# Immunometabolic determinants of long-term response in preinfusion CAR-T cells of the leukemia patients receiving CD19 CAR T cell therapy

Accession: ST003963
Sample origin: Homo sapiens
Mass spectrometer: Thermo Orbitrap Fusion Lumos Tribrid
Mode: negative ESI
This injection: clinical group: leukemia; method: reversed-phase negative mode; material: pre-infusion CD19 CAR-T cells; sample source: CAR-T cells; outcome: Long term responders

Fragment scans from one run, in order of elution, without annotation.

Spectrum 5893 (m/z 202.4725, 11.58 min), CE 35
Main peaks (above 25% of base peak) | 116.9281,116.9953
Other peaks (below 25%) | 99.9254,117.9283,182.9870,154.9923,100.9333,100.9255,108.9903,75.0049,99.0049,66.9988,81.9605,163.0008,78.9750,60.9846,132.9903,77.9376,115.9512,92.9813,92.9954,148.1043

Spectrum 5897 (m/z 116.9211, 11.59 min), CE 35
Main peaks (above 25% of base peak) | 99.9254
Other peaks (below 25%) | 100.9255

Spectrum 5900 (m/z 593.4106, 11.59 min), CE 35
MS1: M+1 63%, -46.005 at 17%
Main peaks (above 25% of base peak) | 547.4030,303.1818,321.1919
Other peaks (below 25%) | 376.9815,380.9776,328.9828,275.1984,331.0369,343.6617,115.8620,249.2725,76.9988,532.2122,526.9268,274.9565

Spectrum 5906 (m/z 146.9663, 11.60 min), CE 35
Main peaks (above 25% of base peak) | 61.9880
Other peaks (below 25%) | 102.9316,100.9332,102.9375,84.9383

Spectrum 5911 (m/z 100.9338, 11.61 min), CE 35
Main peaks (above 25% of base peak) | 100.9332,83.9305

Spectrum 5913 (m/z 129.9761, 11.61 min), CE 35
Main peaks (above 25% of base peak) | 61.9880

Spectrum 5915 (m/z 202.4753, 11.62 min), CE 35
Main peaks (above 25% of base peak) | 116.9280,116.9952
Other peaks (below 25%) | 182.9870,99.9253,154.9920,117.9281,108.9903,100.9331,100.9256,75.0047,61.9881,99.0046,161.9965,92.9955,119.1057,186.7775,57.9968

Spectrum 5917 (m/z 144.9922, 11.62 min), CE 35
Main peaks (above 25% of base peak) | 100.9332
Other peaks (below 25%) | 99.9255,116.9282,83.9305

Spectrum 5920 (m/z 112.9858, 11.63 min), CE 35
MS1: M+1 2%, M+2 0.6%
Main peaks (above 25% of base peak) | 68.9954
Other peaks (below 25%) | 112.9852

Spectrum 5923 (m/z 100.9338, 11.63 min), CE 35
Main peaks (above 25% of base peak) | 84.9306
Other peaks (below 25%) | 59.8909,96.8770

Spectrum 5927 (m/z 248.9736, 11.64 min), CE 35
Main peaks (above 25% of base peak) | 248.9725
Other peaks (below 25%) | 228.9890,112.9851,116.9951,114.9488,164.9960,92.9953,209.0024,144.9902,188.9961,140.9952,68.9954,182.9868,208.9856,161.0015,229.0085,61.9880,132.9903,220.9838,154.9915,84.9383,178.9919

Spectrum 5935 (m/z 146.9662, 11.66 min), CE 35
Main peaks (above 25% of base peak) | 61.9881
Other peaks (below 25%) | 102.9317,100.9333,102.9376

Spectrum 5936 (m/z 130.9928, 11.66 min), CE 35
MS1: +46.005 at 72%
Main peaks (above 25% of base peak) | 113.9257,98.9387,130.9920,87.0447
Other peaks (below 25%) | 97.9309,61.9880,68.9979,82.9935,89.0860,64.0542,62.0732,58.9937

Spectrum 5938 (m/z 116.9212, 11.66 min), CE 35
Main peaks (above 25% of base peak) | 99.9255
Other peaks (below 25%) | 100.9256

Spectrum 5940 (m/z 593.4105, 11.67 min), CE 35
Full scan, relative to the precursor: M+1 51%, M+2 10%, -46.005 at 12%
Main peaks (above 25% of base peak) | 547.4031,321.1914,194.9883,532.9866
Other peaks (below 25%) | 290.9852,553.3863,395.4817,414.3340

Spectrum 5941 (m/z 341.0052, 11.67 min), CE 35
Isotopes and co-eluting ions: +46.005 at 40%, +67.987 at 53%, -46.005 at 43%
Main peaks (above 25% of base peak) | 216.9884,236.9951
Other peaks (below 25%) | 300.9898,257.0015,252.9889,341.0046,254.9857,280.9837,320.9967,320.9782,199.0067,272.9947,188.9961,260.9977,232.9838,186.9982,68.9954,166.9919,92.9955,192.9886,183.0114,130.9916

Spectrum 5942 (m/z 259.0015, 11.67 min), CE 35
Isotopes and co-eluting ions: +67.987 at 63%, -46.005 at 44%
Main peaks (above 25% of base peak) | 154.9922,174.9984
Other peaks (below 25%) | 192.9890,218.9873,259.0015,195.0049,238.9938,230.9857,142.9920,170.9871,68.9955,140.9961,198.9847,104.9955,210.9826,196.9841,178.9034,178.9926,182.9865,103.0172

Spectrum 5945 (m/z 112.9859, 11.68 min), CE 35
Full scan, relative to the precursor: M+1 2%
Main peaks (above 25% of base peak) | 68.9955
Other peaks (below 25%) | 112.9853

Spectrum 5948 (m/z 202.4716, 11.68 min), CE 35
Main peaks (above 25% of base peak) | 116.9282,116.9954
Other peaks (below 25%) | 182.9871,99.9255,117.9284,154.9921,108.9904,100.9256,92.9954,75.0049,100.9333,119.0110,132.9901,95.0065,61.9880,112.0003,161.9963,55.0756

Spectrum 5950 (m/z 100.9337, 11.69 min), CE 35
Main peaks (above 25% of base peak) | 100.9332,83.9305

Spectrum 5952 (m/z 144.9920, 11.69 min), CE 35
Main peaks (above 25% of base peak) | 100.9333
Other peaks (below 25%) | 99.9255,116.9282,83.9306

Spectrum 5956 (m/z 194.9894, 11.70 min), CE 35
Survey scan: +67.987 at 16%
Main peaks (above 25% of base peak) | 130.9921
Other peaks (below 25%) | 176.8946,177.9025,116.9953,194.9887,154.9922,116.9284,174.9992,113.0207

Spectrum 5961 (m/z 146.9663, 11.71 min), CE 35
Main peaks (above 25% of base peak) | 61.9880
Other peaks (below 25%) | 102.9316,100.9333

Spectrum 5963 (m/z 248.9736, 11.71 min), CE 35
Main peaks (above 25% of base peak) | 248.9726,228.9891
Other peaks (below 25%) | 116.9952,114.9487,182.9868,140.9952,178.9923,112.9850,164.9962,188.9969,209.0029,92.9954,161.0017,132.9903,158.9388,229.0086,86.9540,205.0114,208.9849,180.9909,108.9902,171.2005

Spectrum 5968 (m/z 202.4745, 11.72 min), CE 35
Main peaks (above 25% of base peak) | 116.9280,116.9952
Other peaks (below 25%) | 182.9868,99.9254,154.9922,117.9281,108.9902,75.0048,100.9255,92.9954,161.9967,132.9902,100.9331,104.9954,112.0000,68.9955,119.0113,156.1779,95.0111,120.8783,163.0002,64.9243

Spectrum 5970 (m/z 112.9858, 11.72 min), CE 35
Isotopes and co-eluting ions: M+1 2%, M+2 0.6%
Main peaks (above 25% of base peak) | 68.9955
Other peaks (below 25%) | 112.9853

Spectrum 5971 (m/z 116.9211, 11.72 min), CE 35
Main peaks (above 25% of base peak) | 99.9255
Other peaks (below 25%) | 100.9256

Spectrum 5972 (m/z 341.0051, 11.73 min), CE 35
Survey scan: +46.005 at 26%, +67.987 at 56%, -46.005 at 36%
Main peaks (above 25% of base peak) | 216.9887,236.9953
Other peaks (below 25%) | 341.0048,257.0019,300.9909,252.9893,254.9860,320.9781,280.9839,320.9973,277.0090,188.9967,180.9889,92.9955,209.0027,204.9895,168.9905,68.9954,240.9895,300.9732,108.9903,256.9866

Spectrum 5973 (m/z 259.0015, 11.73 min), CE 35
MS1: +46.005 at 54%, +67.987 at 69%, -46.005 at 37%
Main peaks (above 25% of base peak) | 154.9921,174.9982
Other peaks (below 25%) | 192.9887,259.0009,195.0050,238.9936,218.9869,190.9919,92.9954,196.9838,170.9872,230.9849,126.9996,130.9917,116.9953,142.9922,68.9954,198.9988,147.0062,198.9825,182.9869,145.0076

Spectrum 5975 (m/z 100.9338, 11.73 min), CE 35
Main peaks (above 25% of base peak) | 100.9333,83.9305

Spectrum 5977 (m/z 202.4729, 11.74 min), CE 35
Main peaks (above 25% of base peak) | 116.9281,116.9954
Other peaks (below 25%) | 182.9871,99.9254,117.9283,154.9923,108.9903,75.0049,132.9901,119.0112,100.9258,112.0000,95.0111,163.0005,99.0049,135.0050,100.9333,161.9971,92.9953,66.9985,68.9955

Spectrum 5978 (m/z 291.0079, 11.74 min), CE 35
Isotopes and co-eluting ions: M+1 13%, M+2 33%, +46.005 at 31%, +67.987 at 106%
Main peaks (above 25% of base peak) | 186.9983,166.9919,207.0044,116.9952
Other peaks (below 25%) | 204.9887,291.0074,250.9940,270.9811,92.9953,202.9922,130.9923,270.9998,108.9904,230.9875,154.9924,210.9816,180.9896,138.9998,142.9923,227.0108,182.9887,178.9923

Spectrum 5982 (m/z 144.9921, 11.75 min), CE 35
Main peaks (above 25% of base peak) | 100.9332
Other peaks (below 25%) | 99.9254,80.9954,116.9281,83.9305

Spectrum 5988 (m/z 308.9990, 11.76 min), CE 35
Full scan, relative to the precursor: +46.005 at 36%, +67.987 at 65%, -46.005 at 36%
Main peaks (above 25% of base peak) | 204.9888,224.9956
Other peaks (below 25%) | 308.9991,268.9843,240.9894,288.9908,245.0022,176.9962,154.9922,242.9860,248.9966,228.9897,116.9954,156.9905,92.9955,128.9955,200.9968,288.9737,68.9954,248.9799,220.9843,96.9597

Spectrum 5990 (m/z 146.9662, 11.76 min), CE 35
Main peaks (above 25% of base peak) | 61.9880
Other peaks (below 25%) | 102.9315

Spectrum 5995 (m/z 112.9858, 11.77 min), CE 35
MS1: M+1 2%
Main peaks (above 25% of base peak) | 68.9955
Other peaks (below 25%) | 112.9853

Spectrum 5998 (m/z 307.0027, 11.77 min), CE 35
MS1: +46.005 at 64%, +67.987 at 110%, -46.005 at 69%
Main peaks (above 25% of base peak) | 266.9856,152.9963,216.9885,128.9962,182.9868,286.9922,116.9952,307.0014,96.9596,202.9931
Other peaks (below 25%) | 108.9902,206.9877,132.9901,154.9923,173.0022,246.9987,92.9954,226.9929,218.9868,238.9935,104.9953,178.9922

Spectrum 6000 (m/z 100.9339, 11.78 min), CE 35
Main peaks (above 25% of base peak) | 100.9332,83.9305

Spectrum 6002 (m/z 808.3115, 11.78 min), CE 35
Main peaks (above 25% of base peak) | 354.9792,540.9937,345.6777,799.7455,310.7104,367.9419,361.1448,288.9890,282.0533,192.7854,189.0395,189.1238,184.1571,124.0120,118.8588,112.8554,89.0010

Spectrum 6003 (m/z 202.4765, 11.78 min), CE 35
Main peaks (above 25% of base peak) | 116.9280,116.9952
Other peaks (below 25%) | 182.9868,154.9921,117.9282,108.9902,99.9254,75.0047,92.9953,132.9900,139.0005,119.0106,61.9880,112.0001,68.9953,70.9935,161.9972,104.9956,100.9332,79.9569

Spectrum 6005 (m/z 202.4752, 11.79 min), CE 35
Main peaks (above 25% of base peak) | 116.9281,116.9952
Other peaks (below 25%) | 182.9869,108.9903,99.9254,117.9282,154.9922,75.0048,92.9955,68.9955,100.9255,112.0002,139.0006,66.9988,161.9968,174.9816,114.9489,95.0111,99.0047,162.9997,70.9935,100.9332

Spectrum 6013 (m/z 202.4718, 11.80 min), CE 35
Main peaks (above 25% of base peak) | 116.9281,116.9953
Other peaks (below 25%) | 182.9870,99.9254,108.9903,117.9282,154.9922,75.0048,92.9955,161.9967,95.0110,100.9256,163.0000,111.9997,99.0047,132.9901,68.9956,119.0109,139.0006,70.9936,54.9986,104.9957

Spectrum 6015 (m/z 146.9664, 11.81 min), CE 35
Main peaks (above 25% of base peak) | 61.9880

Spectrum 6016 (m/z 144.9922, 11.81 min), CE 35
Main peaks (above 25% of base peak) | 100.9331
Other peaks (below 25%) | 99.9254,80.9953,116.9280,83.9304

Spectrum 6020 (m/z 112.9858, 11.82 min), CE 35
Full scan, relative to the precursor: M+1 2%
Main peaks (above 25% of base peak) | 68.9955
Other peaks (below 25%) | 112.9853

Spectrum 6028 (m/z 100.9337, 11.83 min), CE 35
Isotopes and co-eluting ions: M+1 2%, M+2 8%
Main peaks (above 25% of base peak) | 100.9331,83.9304
Other peaks (below 25%) | 57.0342

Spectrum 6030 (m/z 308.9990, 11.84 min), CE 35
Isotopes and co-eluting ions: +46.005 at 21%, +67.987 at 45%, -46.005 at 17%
Main peaks (above 25% of base peak) | 204.9887,224.9952
Other peaks (below 25%) | 308.9989,268.9842,288.9908,245.0024,240.9897,154.9924,228.9897,242.9859,248.9971,96.9596,176.9964,116.9954,130.9922,200.9964,92.9955,269.0023,216.9889,132.9903,68.9955,248.9799

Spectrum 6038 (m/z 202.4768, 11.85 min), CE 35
Main peaks (above 25% of base peak) | 116.9282,116.9954
Other peaks (below 25%) | 182.9871,117.9283,154.9923,108.9903,99.9254,75.0048,112.0001,161.9971,92.9954,100.9331,100.9256,80.9650

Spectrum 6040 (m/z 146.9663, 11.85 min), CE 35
Main peaks (above 25% of base peak) | 61.9880

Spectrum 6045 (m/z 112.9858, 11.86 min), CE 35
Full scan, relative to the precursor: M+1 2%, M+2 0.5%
Main peaks (above 25% of base peak) | 68.9954
Other peaks (below 25%) | 112.9852

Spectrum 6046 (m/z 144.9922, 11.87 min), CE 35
Main peaks (above 25% of base peak) | 100.9333
Other peaks (below 25%) | 80.9954,99.9255,116.9282,83.9305

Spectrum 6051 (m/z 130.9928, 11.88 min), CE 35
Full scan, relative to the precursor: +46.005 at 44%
Main peaks (above 25% of base peak) | 130.9922,61.9880,87.0448
Other peaks (below 25%) | 113.9258,68.9978,62.9851,98.9388,99.0724,56.0072

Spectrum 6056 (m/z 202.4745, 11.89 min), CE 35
Main peaks (above 25% of base peak) | 116.9280,116.9953
Other peaks (below 25%) | 117.9282,182.9869,99.9254,154.9919,108.9902,100.9332,75.0048,161.9966,79.9569,80.9647,112.0003,100.9257,99.0050,70.9934

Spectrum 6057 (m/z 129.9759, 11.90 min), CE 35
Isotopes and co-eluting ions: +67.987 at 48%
Main peaks (above 25% of base peak) | 61.9880

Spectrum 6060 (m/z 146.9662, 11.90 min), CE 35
Main peaks (above 25% of base peak) | 61.9880

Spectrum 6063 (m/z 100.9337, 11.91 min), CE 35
Main peaks (above 25% of base peak) | 100.9331,83.9304
Other peaks (below 25%) | 57.0342

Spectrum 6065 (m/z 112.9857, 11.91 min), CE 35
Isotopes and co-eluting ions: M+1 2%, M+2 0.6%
Main peaks (above 25% of base peak) | 68.9954
Other peaks (below 25%) | 112.9852

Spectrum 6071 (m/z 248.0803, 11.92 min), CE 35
Main peaks (above 25% of base peak) | 184.0014,248.0795,112.9853
Other peaks (below 25%) | 79.9571,176.9937,180.0332,61.9882,191.0090,171.9830,103.9763,169.9856,155.9885,68.9956,108.0213,156.9916

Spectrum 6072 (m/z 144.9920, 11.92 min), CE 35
Main peaks (above 25% of base peak) | 100.9333
Other peaks (below 25%) | 99.9255,80.9954,83.9306,116.9282

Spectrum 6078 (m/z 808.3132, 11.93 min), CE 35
Main peaks (above 25% of base peak) | 112.9853,281.2484,316.9478,314.3469,439.3618,617.8395,359.9899,223.0120,154.0295,146.1060
Other peaks (below 25%) | 250.0436,125.1170,162.8673,94.9538,108.9641,103.9947,88.9844,98.8927
